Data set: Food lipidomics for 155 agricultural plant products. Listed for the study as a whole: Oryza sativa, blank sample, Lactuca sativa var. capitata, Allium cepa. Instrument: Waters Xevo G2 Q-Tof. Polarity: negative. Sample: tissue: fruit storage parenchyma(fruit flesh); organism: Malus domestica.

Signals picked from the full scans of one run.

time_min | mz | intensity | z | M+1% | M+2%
7.61 | 134.893 | 4.4e2 | - | - | -
7.61 | 151.052 | 9.3e1 | - | - | -
7.62 | 142.883 | 3.8e2 | - | - | -
7.62 | 672.473 | 1.4e2 | - | - | -
7.63 | 691.439 | 4.4e2 | 1 | 26 | -
7.63 | 318.723 | 1.7e2 | - | - | -
7.63 | 243.951 | 2.1e2 | - | - | -
7.63 | 670.457 | 1.2e2 | - | - | -
7.64 | 106.040 | 1.4e2 | - | - | -
7.64 | 219.844 | 3.0e2 | - | - | -
7.64 | 199.808 | 1.9e2 | - | - | -
7.65 | 146.964 | 3.2e2 | - | - | -
7.65 | 144.923 | 9.9e1 | - | - | -
7.65 | 162.839 | 2.0e2 | - | - | -
7.66 | 102.935 | 1.5e2 | - | - | -
7.66 | 109.044 | 4.1e2 | - | - | -
7.66 | 200.857 | 2.7e2 | - | - | -
7.67 | 324.713 | 4.3e2 | - | - | -
7.67 | 133.042 | 1.0e2 | - | - | -
7.67 | 669.447 | 3.9e2 | - | - | -
7.67 | 101.931 | 9.8e1 | - | - | -
7.68 | 136.050 | 2.7e2 | - | - | -
7.68 | 187.939 | 2.2e2 | - | - | -
7.68 | 162.895 | 1.6e2 | - | - | -
7.68 | 116.931 | 1.5e2 | - | - | -
7.69 | 115.003 | 4.2e2 | - | - | -
7.70 | 101.935 | 2.0e2 | - | - | -
7.70 | 121.039 | 1.9e2 | - | - | -
7.70 | 130.041 | 9.0e1 | - | - | -
7.70 | 134.032 | 1.8e2 | - | - | -
7.70 | 145.047 | 9.4e1 | - | - | -
7.71 | 124.052 | 1.9e2 | - | - | -
7.72 | 182.833 | 2.0e2 | - | - | -
7.72 | 106.042 | 1.6e2 | - | - | -
7.72 | 430.627 | 1.6e2 | - | - | -
7.73 | 134.899 | 1.6e2 | - | - | -
7.73 | 195.812 | 3.8e2 | - | - | -
7.74 | 320.715 | 2.4e2 | - | - | -
7.74 | 157.928 | 2.0e2 | - | - | -
7.74 | 144.882 | 3.1e2 | - | - | -
7.74 | 671.468 | 2.9e2 | - | - | -
7.75 | 137.034 | 2.3e2 | - | - | -
7.75 | 159.977 | 2.0e2 | - | - | -
7.75 | 219.838 | 1.8e2 | - | - | -
7.75 | 177.910 | 1.3e2 | - | - | -
7.75 | 197.808 | 3.6e2 | - | - | -
7.75 | 754.421 | 1.2e2 | - | - | -
7.75 | 261.895 | 1.2e2 | - | - | -
7.75 | 121.040 | 1.1e2 | - | - | -
7.75 | 134.038 | 1.1e2 | - | - | -
7.76 | 148.053 | 2.0e2 | - | - | -
7.76 | 101.929 | 3.9e2 | - | - | -
7.77 | 146.967 | 2.8e2 | - | - | -
7.78 | 691.439 | 2.0e2 | - | - | -
7.78 | 324.716 | 2.0e2 | - | - | -
7.78 | 695.474 | 3.3e2 | - | - | -
7.78 | 127.051 | 9.4e1 | - | - | -
7.79 | 142.882 | 3.8e2 | - | - | -
7.79 | 255.816 | 2.4e2 | - | - | -
7.79 | 146.962 | 1.9e2 | - | - | -
7.79 | 671.460 | 2.3e2 | - | - | -
7.79 | 672.451 | 1.6e2 | - | - | -
7.79 | 135.021 | 1.4e2 | - | - | -
7.81 | 671.470 | 3.2e2 | - | - | -
7.81 | 219.849 | 2.7e2 | - | - | -
7.81 | 862.664 | 2.5e2 | - | - | -
7.81 | 134.891 | 1.4e2 | - | - | -
7.82 | 187.945 | 3.1e2 | - | - | -
7.82 | 156.982 | 1.5e2 | - | - | -
7.82 | 107.024 | 1.0e2 | - | - | -
7.82 | 146.971 | 2.2e2 | - | - | -
7.82 | 261.891 | 2.0e2 | - | - | -
7.82 | 200.860 | 1.4e2 | - | - | -
7.82 | 692.434 | 1.0e2 | - | - | -
7.82 | 862.691 | 1.9e2 | - | - | -
7.82 | 245.947 | 1.2e2 | - | - | -
7.83 | 219.845 | 3.7e2 | - | - | -
7.83 | 195.812 | 3.3e2 | - | - | -
7.83 | 218.880 | 2.0e2 | - | - | -
7.83 | 146.035 | 1.6e2 | - | - | -
7.83 | 288.754 | 1.0e2 | - | - | -
7.84 | 106.042 | 1.5e2 | - | - | -
7.84 | 695.466 | 3.6e2 | - | - | -
7.84 | 121.041 | 1.4e2 | - | - | -
7.85 | 322.716 | 3.6e2 | - | - | -
7.85 | 257.819 | 1.6e2 | - | - | -
7.85 | 148.049 | 2.4e2 | - | - | -
7.86 | 697.473 | 3.0e2 | - | - | -
7.86 | 101.936 | 2.5e2 | - | - | -
7.86 | 195.814 | 1.3e2 | - | - | -
7.86 | 691.437 | 1.7e2 | - | - | -
7.87 | 146.967 | 3.5e2 | - | - | -
7.87 | 123.056 | 2.4e2 | - | - | -
7.87 | 159.977 | 1.8e2 | - | - | -
7.87 | 134.899 | 1.2e2 | - | - | -
7.87 | 485.278 | 1.4e2 | - | - | -
7.87 | 669.451 | 4.4e2 | - | - | -
7.87 | 123.059 | 3.1e2 | - | - | -
7.87 | 124.049 | 1.5e2 | - | - | -
7.89 | 107.026 | 2.0e2 | - | - | -
7.89 | 197.813 | 3.7e2 | - | - | -
7.89 | 142.883 | 3.0e2 | - | - | -
7.89 | 115.005 | 2.6e2 | - | - | -
7.89 | 750.647 | 1.5e2 | - | - | -
7.89 | 136.049 | 1.3e2 | - | - | -
7.90 | 137.010 | 1.3e2 | - | - | -
7.90 | 187.946 | 2.3e2 | - | - | -
7.90 | 671.453 | 2.2e2 | - | - | -
7.90 | 130.039 | 8.9e1 | - | - | -
7.90 | 159.981 | 2.0e2 | - | - | -
7.90 | 199.807 | 1.6e2 | - | - | -
7.90 | 255.822 | 1.4e2 | - | - | -
7.91 | 219.848 | 4.5e2 | - | - | -
7.91 | 691.438 | 2.2e2 | - | - | -
7.92 | 146.968 | 3.3e2 | - | - | -
7.92 | 286.757 | 2.6e2 | - | - | -
7.92 | 136.054 | 1.1e2 | - | - | -
7.93 | 324.715 | 2.0e2 | - | - | -
7.93 | 146.965 | 2.3e2 | - | - | -
7.93 | 300.202 | 2.1e2 | - | - | -
7.93 | 191.018 | 1.1e2 | - | - | -
7.94 | 106.042 | 1.2e2 | - | - | -
7.94 | 219.846 | 2.6e2 | - | - | -
7.95 | 695.468 | 3.4e2 | - | - | -
7.95 | 197.812 | 3.7e2 | - | - | -
7.95 | 121.042 | 1.5e2 | - | - | -
7.96 | 144.883 | 3.0e2 | - | - | -
7.96 | 146.969 | 3.2e2 | - | - | -
7.96 | 255.825 | 1.5e2 | - | - | -
7.97 | 695.456 | 4.0e2 | - | - | -
7.97 | 122.034 | 1.4e2 | - | - | -
7.97 | 288.757 | 9.6e1 | - | - | -
7.97 | 671.464 | 3.0e2 | - | - | -
7.97 | 162.840 | 1.2e2 | - | - | -
7.97 | 185.911 | 1.2e2 | - | - | -
7.98 | 199.805 | 2.0e2 | - | - | -
7.99 | 101.934 | 2.3e2 | - | - | -
7.99 | 107.022 | 1.5e2 | - | - | -
7.99 | 169.878 | 1.4e2 | - | - | -
8.00 | 146.966 | 2.7e2 | - | - | -
8.00 | 159.979 | 2.2e2 | - | - | -
8.00 | 136.050 | 1.7e2 | - | - | -
8.00 | 130.042 | 1.7e2 | - | - | -
8.00 | 693.454 | 1.3e2 | - | - | -
8.00 | 138.021 | 1.1e2 | - | - | -
8.00 | 123.056 | 4.2e2 | - | - | -
8.00 | 106.040 | 2.9e2 | - | - | -
8.00 | 124.050 | 9.3e1 | - | - | -
8.01 | 130.039 | 4.6e2 | - | - | -
8.01 | 195.814 | 3.7e2 | - | - | -
8.01 | 187.945 | 3.8e2 | - | - | -
8.02 | 137.007 | 1.6e2 | - | - | -
8.02 | 696.482 | 1.5e2 | - | - | -
8.02 | 142.884 | 3.9e2 | - | - | -
8.02 | 691.423 | 3.9e2 | - | - | -
8.02 | 219.844 | 3.2e2 | - | - | -
8.02 | 144.881 | 3.2e2 | - | - | -
8.02 | 695.452 | 3.1e2 | 1 | 38 | -
8.02 | 121.046 | 2.4e2 | - | - | -
8.04 | 671.482 | 3.5e2 | - | - | -
8.04 | 116.926 | 3.0e2 | - | - | -
8.04 | 324.707 | 1.4e2 | - | - | -
8.04 | 101.936 | 2.2e2 | - | - | -
8.05 | 159.976 | 2.6e2 | - | - | -
8.05 | 243.899 | 2.3e2 | - | - | -
8.06 | 146.964 | 3.1e2 | - | - | -
8.06 | 115.005 | 2.6e2 | - | - | -
8.06 | 121.039 | 1.3e2 | - | - | -
8.06 | 109.038 | 3.6e2 | - | - | -
8.07 | 144.885 | 2.9e2 | - | - | -
8.07 | 195.809 | 2.0e2 | - | - | -
8.07 | 255.823 | 2.1e2 | - | - | -
8.08 | 197.812 | 3.5e2 | - | - | -
8.08 | 159.979 | 1.8e2 | - | - | -
8.09 | 671.464 | 3.2e2 | - | - | -
8.09 | 101.934 | 2.3e2 | - | - | -
8.10 | 221.845 | 4.6e2 | - | - | -
8.10 | 257.818 | 2.0e2 | - | - | -
8.10 | 159.896 | 1.6e2 | - | - | -
8.10 | 159.974 | 1.5e2 | - | - | -
8.11 | 109.042 | 4.4e2 | - | - | -
8.11 | 428.635 | 9.3e1 | - | - | -
8.11 | 693.433 | 1.6e2 | - | - | -
8.12 | 115.002 | 2.4e2 | - | - | -
8.12 | 123.055 | 1.9e2 | - | - | -
8.12 | 122.036 | 1.7e2 | - | - | -
8.12 | 144.923 | 1.3e2 | - | - | -
8.12 | 106.039 | 1.3e2 | - | - | -
8.12 | 672.460 | 2.2e2 | - | - | -
8.13 | 195.810 | 2.6e2 | - | - | -
8.13 | 134.039 | 1.4e2 | - | - | -
8.14 | 695.461 | 2.8e2 | - | - | -
8.14 | 693.450 | 1.7e2 | - | - | -
8.14 | 243.902 | 2.2e2 | - | - | -
8.15 | 219.844 | 3.4e2 | - | - | -
8.15 | 671.469 | 2.1e2 | - | - | -
8.15 | 320.717 | 4.4e2 | - | - | -
8.15 | 144.885 | 2.5e2 | - | - | -
8.16 | 174.955 | 1.2e2 | - | - | -
8.17 | 691.426 | 2.5e2 | - | - | -
8.17 | 139.011 | 2.0e2 | - | - | -
8.17 | 199.809 | 1.9e2 | - | - | -
8.18 | 299.203 | 2.7e2 | - | - | -
8.19 | 181.942 | 1.0e2 | - | - | -
8.19 | 219.848 | 2.5e2 | - | - | -
8.19 | 219.843 | 3.3e2 | - | - | -
8.19 | 182.834 | 1.5e2 | - | - | -
8.19 | 157.933 | 1.0e2 | - | - | -
8.20 | 146.968 | 3.4e2 | - | - | -
8.21 | 123.058 | 2.0e2 | - | - | -
8.21 | 122.037 | 1.4e2 | - | - | -
8.22 | 669.437 | 2.5e2 | - | - | -
8.22 | 693.451 | 2.4e2 | - | - | -
8.22 | 300.203 | 1.7e2 | - | - | -
8.22 | 107.027 | 1.1e2 | - | - | -
8.22 | 695.478 | 2.3e2 | - | - | -
8.23 | 134.894 | 2.1e2 | - | - | -
8.24 | 123.054 | 1.4e2 | - | - | -
8.24 | 318.719 | 1.4e2 | - | - | -
8.24 | 695.467 | 3.0e2 | - | - | -
8.24 | 127.055 | 1.5e2 | - | - | -
8.25 | 107.025 | 3.0e2 | - | - | -
8.25 | 146.963 | 2.1e2 | - | - | -
8.25 | 320.713 | 3.9e2 | - | - | -
8.25 | 691.437 | 2.4e2 | - | - | -
8.26 | 320.724 | 2.5e2 | - | - | -
8.26 | 115.005 | 2.2e2 | - | - | -
8.26 | 221.844 | 2.2e2 | - | - | -
8.26 | 197.811 | 3.7e2 | - | - | -
8.27 | 159.978 | 4.5e2 | - | - | -
8.27 | 669.449 | 3.6e2 | - | - | -
8.27 | 134.897 | 1.4e2 | - | - | -
8.27 | 696.452 | 1.3e2 | - | - | -
8.27 | 226.899 | 1.2e2 | - | - | -
8.27 | 144.880 | 4.0e2 | - | - | -
8.28 | 319.232 | 1.3e2 | - | - | -
8.29 | 187.941 | 2.8e2 | - | - | -
8.29 | 671.470 | 1.6e2 | - | - | -
8.29 | 139.004 | 9.3e1 | - | - | -
8.30 | 142.041 | 1.5e2 | - | - | -
8.30 | 243.955 | 3.1e2 | - | - | -
8.30 | 322.721 | 3.0e2 | - | - | -
8.31 | 195.811 | 2.2e2 | - | - | -
8.31 | 142.881 | 4.2e2 | - | - | -
8.31 | 130.041 | 1.5e2 | - | - | -
8.32 | 187.944 | 3.0e2 | - | - | -
8.32 | 162.842 | 1.3e2 | - | - | -
8.34 | 219.847 | 4.7e2 | - | - | -
8.34 | 697.488 | 2.5e2 | - | - | -
8.34 | 115.005 | 2.4e2 | - | - | -
8.34 | 148.052 | 1.7e2 | - | - | -
8.34 | 300.202 | 1.3e2 | - | - | -
8.35 | 695.473 | 3.7e2 | - | - | -
8.35 | 669.450 | 3.0e2 | - | - | -
8.35 | 146.969 | 4.2e2 | - | - | -
8.35 | 324.721 | 1.8e2 | - | - | -
8.35 | 318.720 | 1.6e2 | - | - | -
8.35 | 101.938 | 1.3e2 | - | - | -
8.35 | 157.929 | 1.1e2 | - | - | -
8.36 | 261.895 | 3.1e2 | - | - | -
8.37 | 106.040 | 1.1e2 | - | - | -
8.37 | 320.717 | 3.4e2 | - | - | -
8.37 | 217.993 | 2.4e2 | - | - | -
8.38 | 693.451 | 3.3e2 | - | - | -
8.38 | 122.034 | 2.5e2 | - | - | -
8.39 | 197.815 | 2.0e2 | - | - | -
8.39 | 121.039 | 1.5e2 | - | - | -
8.39 | 115.002 | 2.4e2 | - | - | -
8.39 | 137.008 | 1.4e2 | - | - | -
8.39 | 123.055 | 1.3e2 | - | - | -
8.40 | 136.052 | 2.2e2 | - | - | -
8.42 | 324.716 | 2.0e2 | - | - | -
8.42 | 137.033 | 1.4e2 | - | - | -
8.42 | 102.933 | 1.0e2 | - | - | -
8.42 | 124.052 | 3.2e2 | - | - | -
8.43 | 669.462 | 3.8e2 | - | - | -
8.43 | 197.811 | 2.8e2 | - | - | -
8.43 | 243.953 | 1.4e2 | - | - | -
8.44 | 258.902 | 1.4e2 | - | - | -
8.44 | 162.896 | 1.2e2 | - | - | -
8.45 | 137.010 | 1.8e2 | - | - | -
8.45 | 237.872 | 1.4e2 | - | - | -
8.46 | 221.843 | 1.6e2 | - | - | -
8.46 | 148.052 | 1.2e2 | - | - | -
8.46 | 146.879 | 1.2e2 | - | - | -
8.46 | 199.807 | 9.8e1 | - | - | -
8.46 | 144.877 | 3.7e2 | - | - | -
8.46 | 320.715 | 3.6e2 | - | - | -
8.46 | 123.054 | 1.7e2 | - | - | -
8.47 | 318.720 | 2.5e2 | - | - | -
8.47 | 136.051 | 1.3e2 | - | - | -
8.48 | 142.883 | 2.8e2 | - | - | -
8.48 | 219.844 | 1.8e2 | - | - | -
8.49 | 324.715 | 2.8e2 | - | - | -
8.49 | 695.474 | 2.1e2 | - | - | -
8.49 | 136.889 | 1.3e2 | - | - | -
8.50 | 144.881 | 4.0e2 | - | - | -
8.50 | 195.810 | 3.7e2 | - | - | -
8.50 | 123.060 | 2.4e2 | - | - | -
8.50 | 124.054 | 2.0e2 | - | - | -
8.50 | 119.949 | 1.6e2 | - | - | -
8.50 | 106.040 | 3.1e2 | - | - | -
8.50 | 115.002 | 2.9e2 | - | - | -
8.51 | 671.483 | 1.5e2 | - | - | -
8.51 | 164.895 | 9.7e1 | - | - | -
8.52 | 299.201 | 3.9e2 | - | - | -
8.52 | 134.037 | 2.0e2 | - | - | -
8.53 | 221.839 | 2.7e2 | - | - | -
8.53 | 299.207 | 3.3e2 | - | - | -
8.53 | 187.943 | 2.5e2 | - | - | -
8.54 | 142.879 | 2.8e2 | - | - | -
8.54 | 691.420 | 4.2e2 | - | - | -
8.54 | 144.885 | 2.8e2 | - | - | -
8.54 | 243.957 | 1.2e2 | - | - | -
8.55 | 695.465 | 3.0e2 | - | - | -
8.55 | 146.963 | 2.7e2 | - | - | -
8.55 | 107.026 | 1.1e2 | - | - | -
8.55 | 134.894 | 1.3e2 | - | - | -
8.55 | 200.856 | 2.0e2 | - | - | -
8.55 | 123.022 | 9.5e1 | - | - | -
8.56 | 161.895 | 1.1e2 | - | - | -
8.56 | 318.728 | 2.7e2 | - | - | -
8.57 | 320.713 | 4.2e2 | - | - | -
8.57 | 243.953 | 2.2e2 | - | - | -
8.57 | 144.925 | 2.2e2 | - | - | -
8.57 | 197.812 | 3.3e2 | - | - | -
8.58 | 121.040 | 2.0e2 | - | - | -
8.58 | 142.882 | 2.6e2 | - | - | -
8.59 | 669.456 | 2.4e2 | - | - | -
8.59 | 115.923 | 1.2e2 | - | - | -
8.60 | 157.928 | 1.2e2 | - | - | -
8.60 | 695.473 | 2.4e2 | - | - | -
8.60 | 324.716 | 2.3e2 | - | - | -
8.61 | 142.885 | 1.5e2 | - | - | -
8.61 | 299.208 | 3.3e2 | - | - | -
8.62 | 322.714 | 3.5e2 | - | - | -
8.62 | 143.032 | 2.2e2 | - | - | -
8.62 | 162.890 | 2.1e2 | - | - | -
8.62 | 318.718 | 1.6e2 | - | - | -
8.62 | 119.947 | 1.3e2 | - | - | -
8.63 | 144.884 | 2.9e2 | - | - | -
8.63 | 669.442 | 2.2e2 | - | - | -
8.63 | 200.863 | 1.4e2 | - | - | -
8.63 | 320.721 | 4.1e2 | - | - | -
8.63 | 671.462 | 2.4e2 | - | - | -
8.63 | 318.721 | 2.3e2 | - | - | -
8.64 | 101.935 | 2.5e2 | - | - | -
8.64 | 112.985 | 1.1e2 | - | - | -
8.64 | 174.863 | 1.1e2 | - | - | -
8.65 | 139.011 | 1.0e2 | - | - | -
8.65 | 669.452 | 1.8e2 | - | - | -
8.65 | 146.963 | 3.0e2 | - | - | -
8.65 | 197.803 | 2.6e2 | - | - | -
8.65 | 195.815 | 1.6e2 | - | - | -
8.66 | 144.880 | 3.3e2 | - | - | -
8.66 | 695.467 | 3.6e2 | - | - | -
8.67 | 671.467 | 2.9e2 | - | - | -
8.67 | 160.054 | 1.4e2 | - | - | -
8.68 | 146.969 | 3.6e2 | - | - | -
8.68 | 219.840 | 2.8e2 | - | - | -
8.68 | 159.975 | 1.9e2 | - | - | -
8.68 | 189.864 | 1.7e2 | - | - | -
8.69 | 115.005 | 2.4e2 | - | - | -
8.69 | 187.943 | 1.7e2 | - | - | -
8.69 | 216.879 | 1.2e2 | - | - | -
8.69 | 286.756 | 1.9e2 | - | - | -
8.69 | 106.042 | 1.8e2 | - | - | -
8.70 | 134.896 | 1.7e2 | - | - | -
8.70 | 199.807 | 1.4e2 | - | - | -
8.71 | 197.806 | 3.0e2 | - | - | -
8.71 | 180.861 | 2.2e2 | - | - | -
8.71 | 696.473 | 1.4e2 | - | - | -
8.71 | 110.035 | 1.0e2 | - | - | -
8.72 | 182.833 | 1.3e2 | - | - | -
8.73 | 144.884 | 2.7e2 | - | - | -
8.73 | 299.203 | 4.2e2 | - | - | -
8.73 | 121.039 | 1.5e2 | - | - | -
8.73 | 430.624 | 1.3e2 | - | - | -
8.74 | 146.975 | 2.4e2 | - | - | -
8.74 | 324.713 | 2.3e2 | - | - | -
8.74 | 124.053 | 1.8e2 | - | - | -
8.74 | 212.958 | 1.6e2 | - | - | -
8.74 | 101.937 | 1.7e2 | - | - | -
8.75 | 142.885 | 3.3e2 | - | - | -
8.75 | 672.474 | 1.1e2 | - | - | -
8.75 | 318.712 | 1.0e2 | - | - | -
8.75 | 124.048 | 2.6e2 | - | - | -
8.75 | 123.058 | 1.8e2 | - | - | -
8.76 | 221.837 | 3.1e2 | - | - | -
8.76 | 147.052 | 1.5e2 | - | - | -
8.76 | 139.005 | 2.3e2 | - | - | -
8.76 | 138.021 | 1.5e2 | - | - | -
8.76 | 169.878 | 1.3e2 | - | - | -
8.77 | 148.052 | 2.3e2 | - | - | -
8.77 | 157.931 | 1.8e2 | - | - | -
8.77 | 199.803 | 1.7e2 | - | - | -
8.77 | 156.898 | 1.1e2 | - | - | -
8.77 | 101.933 | 4.0e2 | - | - | -
8.77 | 144.880 | 2.6e2 | - | - | -
8.77 | 695.451 | 2.3e2 | - | - | -
